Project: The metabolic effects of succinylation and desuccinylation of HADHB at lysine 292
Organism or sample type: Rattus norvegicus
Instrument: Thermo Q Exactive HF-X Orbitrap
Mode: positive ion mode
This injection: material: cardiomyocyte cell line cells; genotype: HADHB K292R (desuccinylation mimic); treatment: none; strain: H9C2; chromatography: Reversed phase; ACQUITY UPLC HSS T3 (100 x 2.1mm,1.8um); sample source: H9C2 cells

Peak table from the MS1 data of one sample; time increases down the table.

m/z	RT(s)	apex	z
398.224	177	1.1e6	-
298.920	177	1.0e6	-
421.745	177	9.6e5	-
549.966	177	8.9e5	-
251.047	177	7.9e5	-
307.163	177	5.9e5	-
123.050	177	4.6e5	-
421.244	178	4.4e6	-
549.510	178	4.1e6	-
420.994	178	3.6e6	2
549.288	178	3.0e6	3
617.699	178	2.1e6	-
404.917	178	1.1e6	-
379.725	178	1.0e6	-
105.034	178	8.0e5	-
369.353	178	6.4e5	-
144.081	178	6.4e5	-
111.092	178	6.0e5	-
158.118	178	5.2e5	-
180.102	178	5.1e5	-
549.399	179	4.2e6	-
262.111	179	2.7e6	-
618.448	179	1.6e6	-
313.162	179	1.5e6	-
549.842	179	1.5e6	-
706.516	179	1.2e6	-
685.198	179	1.1e6	-
236.957	179	9.2e5	-
593.157	179	7.6e5	-
137.096	179	7.4e5	-
85.051	179	6.9e5	-
153.034	179	5.0e5	-
335.279	179	4.7e5	-
618.078	179	5.9e6	-
828.088	179	4.6e6	-
144.175	179	3.6e6	-
823.422	179	7.2e5	-
96.922	179	6.9e5	-
405.010	179	6.4e5	-
618.201	180	4.9e6	-
